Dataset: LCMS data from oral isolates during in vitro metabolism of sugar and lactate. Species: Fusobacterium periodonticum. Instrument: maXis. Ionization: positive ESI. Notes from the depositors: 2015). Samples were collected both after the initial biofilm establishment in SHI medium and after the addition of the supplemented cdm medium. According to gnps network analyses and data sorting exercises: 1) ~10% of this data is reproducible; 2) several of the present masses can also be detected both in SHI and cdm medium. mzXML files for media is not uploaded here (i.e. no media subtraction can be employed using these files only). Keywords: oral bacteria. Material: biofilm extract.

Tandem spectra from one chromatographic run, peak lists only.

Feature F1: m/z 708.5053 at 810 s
mz,intensity
439.2043,283
440.2103,153
495.2667,999
496.2702,467
551.3284,415
552.3372,134
607.3892,207
663.4531,590
664.4581,413
708.5071,758

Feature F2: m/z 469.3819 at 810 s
mz,intensity
184.9797,63
190.0788,71
200.9531,78
226.9546,65
283.2528,69
439.3200,82
466.5287,133
466.9301,86
467.5356,185
469.3857,999

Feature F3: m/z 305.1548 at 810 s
mz,intensity
202.1567,100
303.1448,92
303.1898,72
305.1555,999

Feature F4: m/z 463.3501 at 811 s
mz,intensity
135.0053,131
156.9858,131
185.8794,114
265.9635,129
267.2894,138
271.9822,99
329.2387,116
443.3172,108
461.3367,533
463.3512,999

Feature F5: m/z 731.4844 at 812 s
mz,intensity
184.0722,135
591.5660,57
685.4390,121
686.4390,999
687.4406,867
688.4420,200
689.4608,65
704.4623,56
727.9775,62
731.4899,94

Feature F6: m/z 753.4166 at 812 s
mz,intensity
269.2325,88
354.9500,87
467.3221,96
582.8791,85
685.4371,999
686.4348,384
687.4421,157
710.3887,98
750.5369,88
751.5405,144

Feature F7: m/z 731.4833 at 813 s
mz,intensity
184.0789,77
663.4503,56
685.4311,115
686.4382,806
687.3657,46
687.4443,999
688.4420,215
705.4623,44
727.9657,62
728.4647,46

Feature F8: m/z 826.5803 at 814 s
mz,intensity
164.1437,999
165.1470,123
252.2648,170
264.2684,457
282.2760,95
630.6069,107
648.6245,122
686.4296,141
810.6863,280
811.6868,140

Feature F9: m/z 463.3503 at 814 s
mz,intensity
105.0688,42
216.9279,46
226.9505,65
243.9434,48
270.9821,42
405.7643,45
451.8306,48
452.3172,50
461.3405,121
463.3527,999

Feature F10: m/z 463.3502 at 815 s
mz,intensity
129.9840,38
176.0812,36
200.9532,38
270.9772,44
272.9679,37
286.1880,39
452.3214,46
452.8126,47
461.3349,155
463.3533,999

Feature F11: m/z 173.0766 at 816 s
mz,intensity
107.9609,72
135.1030,102
159.0955,119
173.0767,999

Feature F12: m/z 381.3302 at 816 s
mz,intensity
124.1204,51
135.0007,74
173.0703,56
226.9443,50
243.9446,58
293.0737,54
348.2737,56
370.8382,54
379.2363,64
381.3315,999

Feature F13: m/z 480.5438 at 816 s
mz,intensity
228.2217,132
242.2864,135
421.3455,139
441.2959,284
477.3316,143
478.2483,157
478.3456,148
478.5158,137
478.7315,132
480.5468,999

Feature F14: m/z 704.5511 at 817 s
mz,intensity
226.9499,337
495.2661,800
551.3310,214
561.5233,167
563.5396,474
564.5428,249
565.5547,204
607.3901,152
663.4544,999
701.4093,555

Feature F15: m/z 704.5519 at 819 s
mz,intensity
150.1253,253
430.9076,193
439.2050,205
495.2635,999
551.3208,663
563.5349,553
564.5374,384
607.3873,348
663.4490,441
702.6416,238

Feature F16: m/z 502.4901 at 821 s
mz,intensity
324.2773,116
325.2780,124
459.3229,299
461.3399,484
462.3428,177
463.3537,696
464.3578,252
479.3649,189
500.5201,326
502.4934,999

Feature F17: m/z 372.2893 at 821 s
mz,intensity
135.0467,107
214.0848,102
218.9106,100
240.2677,221
240.3012,128
264.2748,113
283.2588,104
298.2494,176
305.1561,102
372.2910,999

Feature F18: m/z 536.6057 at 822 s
mz,intensity
135.0005,105
268.9673,111
284.3421,99
439.1985,99
468.9818,125
469.3193,107
498.8864,107
533.4307,109
534.3274,123
536.6121,999

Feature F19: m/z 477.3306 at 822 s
mz,intensity
125.1043,269
135.0017,243
135.1161,230
185.8869,239
216.9334,317
228.2286,252
256.2643,291
474.3513,287
475.3218,434
477.3297,999

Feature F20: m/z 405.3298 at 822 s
mz,intensity
71.9491,140
136.0036,112
173.1328,136
184.0705,370
197.9762,124
200.9444,133
264.2554,112
270.9841,241
305.1297,110
405.3318,999

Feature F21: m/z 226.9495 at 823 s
mz,intensity
90.9811,685
97.1003,709
116.9476,593
126.9611,662
128.1411,558
158.9769,871
184.2026,999
208.1713,685
225.1352,767
225.1859,767

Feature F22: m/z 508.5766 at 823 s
mz,intensity
135.0029,41
226.9514,41
242.2830,49
270.3106,70
283.2660,65
284.2550,44
465.3703,47
492.5526,42
506.4678,42
508.5811,999

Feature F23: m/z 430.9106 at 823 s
mz,intensity
158.9640,95
163.0375,74
226.9501,999
227.9479,74
228.1794,73
228.9586,160
294.9365,181
414.2951,87
427.2894,66
429.3241,139

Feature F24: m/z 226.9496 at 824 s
mz,intensity
118.9645,597
128.1436,608
142.1695,575
145.9557,586
158.9667,999
167.0751,760
184.0962,586
185.1126,662
211.1196,597
225.1147,651

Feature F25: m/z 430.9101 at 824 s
mz,intensity
158.9674,86
197.9683,97
226.9518,999
227.9574,110
232.9909,114
274.2783,107
275.2812,162
294.9405,95
304.9914,107
390.3510,88

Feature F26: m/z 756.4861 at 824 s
mz,intensity
146.9817,456
149.1710,181
184.0672,258
285.2093,176
573.4824,154
574.4874,223
697.4651,206
709.4925,179
754.5691,233
756.4944,999

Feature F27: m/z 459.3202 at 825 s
mz,intensity
90.9091,262
158.9621,227
255.9425,257
258.8936,323
276.9642,262
375.2705,272
421.3050,278
454.0291,247
457.2289,257
459.3200,999

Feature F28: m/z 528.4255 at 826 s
mz,intensity
158.9632,256
169.0851,248
226.9586,367
242.2710,239
258.2791,243
458.9377,239
480.5238,299
481.5123,418
488.4915,222
525.6086,999

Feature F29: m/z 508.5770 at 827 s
mz,intensity
125.1312,53
216.9231,45
256.2613,71
370.9837,46
372.9567,49
465.3736,83
467.3904,50
491.3810,46
506.5563,47
508.5793,999

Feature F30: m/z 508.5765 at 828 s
mz,intensity
200.9532,58
229.0975,49
270.9734,100
285.3032,51
464.3465,88
465.3687,137
466.3752,82
506.4729,51
506.5687,54
508.5808,999
